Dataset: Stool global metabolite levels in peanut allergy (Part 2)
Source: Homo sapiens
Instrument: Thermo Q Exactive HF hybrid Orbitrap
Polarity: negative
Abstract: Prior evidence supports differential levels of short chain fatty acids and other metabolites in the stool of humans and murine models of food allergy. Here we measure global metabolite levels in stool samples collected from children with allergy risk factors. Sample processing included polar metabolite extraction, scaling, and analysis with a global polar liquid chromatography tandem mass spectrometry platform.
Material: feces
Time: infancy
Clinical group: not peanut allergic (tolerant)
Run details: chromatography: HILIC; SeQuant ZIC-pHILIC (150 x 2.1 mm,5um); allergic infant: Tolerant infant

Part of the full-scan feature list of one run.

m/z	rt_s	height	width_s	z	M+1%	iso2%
364.1874	210	1.9e5	13	-	-	-
196.1095	210	1.7e5	13	-	-	-
170.1121	210	1.7e5	17	-	-	-
213.6014	210	1.5e5	13	-	-	-
226.1202	210	1.4e5	11	-	-	-
206.6119	210	1.4e5	21	-	-	-
417.2498	210	1.4e5	17	-	-	-
437.2540	210	1.3e5	15	-	-	-
334.1769	210	1.3e5	11	-	-	-
183.1202	210	1.3e5	23	-	-	-
141.0912	210	1.2e5	23	-	-	-
218.1415	210	1.2e5	25	-	-	-
214.1206	210	6.7e4	15	-	-	-
292.1550	212	2.8e5	8	-	-	-
243.1233	212	2.8e5	10	-	-	-
219.1381	212	2.7e5	9	-	-	-
205.1153	212	2.7e5	13	-	-	-
184.1098	212	2.7e5	11	-	-	-
151.0757	212	2.7e5	8	-	-	-
395.2438	212	2.5e5	8	-	-	-
353.2326	212	2.2e5	8	-	-	-
228.1363	212	2.2e5	15	-	-	-
232.6406	212	2.1e5	9	-	-	-
441.2856	212	2.0e5	11	-	-	-
416.2466	212	1.9e5	8	-	-	-
208.1283	212	1.9e5	15	-	-	-
195.0854	212	1.9e5	15	-	-	-
207.1307	212	1.8e5	15	-	-	-
271.1551	212	1.8e5	18	-	-	-
99.0076	212	1.8e5	17	-	-	-
169.1044	212	1.8e5	11	-	-	-
339.1811	212	1.7e5	11	-	-	-
249.1416	212	1.7e5	20	-	-	-
413.2535	212	1.6e5	9	-	-	-
225.1308	212	1.6e5	21	-	-	-
189.1017	212	1.6e5	13	-	-	-
407.4283	212	1.5e5	8	-	-	-
299.1215	212	1.2e5	6	-	-	-
226.1388	212	9.4e4	27	-	-	-
178.1100	212	8.8e4	25	-	-	-
553.3393	212	8.3e4	29	-	-	-
347.2435	212	7.3e4	13	-	-	-
198.1073	212	7.1e4	19	-	-	-
70.7014	212	6.9e4	20	-	-	-
96.2301	212	6.5e4	23	-	-	-
409.2227	212	6.0e4	13	-	-	-
243.1034	212	5.9e4	13	-	-	-
207.0851	214	2.8e5	7	-	-	-
190.1100	214	2.7e5	10	-	-	-
127.0755	214	2.7e5	10	-	-	-
212.1231	214	2.7e5	10	-	-	-
448.2376	214	2.6e5	7	-	-	-
170.0941	214	2.6e5	10	-	-	-
211.1148	214	2.5e5	11	-	-	-
357.2139	214	2.5e5	7	-	-	-
169.0865	214	2.5e5	10	-	-	-
421.2590	214	2.4e5	13	-	-	-
371.2293	214	2.4e5	11	-	-	-
511.3271	214	2.4e5	11	-	-	-
295.1119	214	2.3e5	17	-	-	-
202.1083	214	2.3e5	13	-	-	-
369.2277	214	2.2e5	20	-	-	-
210.1258	214	2.2e5	39	-	-	-
295.6088	214	2.2e5	12	-	-	-
113.2475	214	2.2e5	9	-	-	-
204.1254	214	2.1e5	8	-	-	-
254.0717	214	2.1e5	9	-	-	-
283.1549	214	2.0e5	19	-	-	-
192.1074	214	2.0e5	11	-	-	-
299.1862	214	2.0e5	11	-	-	-
240.1364	214	2.0e5	23	-	-	-
196.0935	214	2.0e5	9	-	-	-
213.1308	214	2.0e5	20	-	-	-
327.1344	214	1.9e5	11	-	-	-
439.2697	214	1.9e5	8	-	-	-
467.3368	214	1.9e5	9	-	-	-
411.2386	214	1.9e5	13	-	-	-
236.0923	214	1.8e5	6	-	-	-
463.3066	214	1.5e5	8	-	-	-
268.1680	214	1.4e5	45	-	-	-
191.1175	214	1.4e5	27	-	-	-
269.1387	214	1.0e5	9	-	-	-
199.0605	214	9.9e4	11	-	-	-
329.1962	214	9.6e4	15	-	-	-
179.1139	214	8.9e4	11	-	-	-
77.9507	214	8.9e4	11	-	-	-
77.9493	214	8.5e4	20	-	-	-
70.7028	214	7.9e4	15	-	-	-
383.2440	214	7.8e4	11	-	-	-
217.1076	214	7.7e4	17	-	-	-
184.4952	214	7.4e4	11	-	-	-
96.2330	214	6.5e4	20	-	-	-
457.2808	214	6.1e4	34	-	-	-
161.0447	214	5.6e4	14	-	-	-
68.9844	216	2.6e5	12	-	-	-
367.2123	216	2.4e5	17	-	-	-
371.2441	216	2.4e5	12	-	-	-
361.2226	216	2.3e5	9	-	-	-
300.1238	216	2.0e5	9	-	-	-
199.0970	216	2.0e5	11	-	-	-
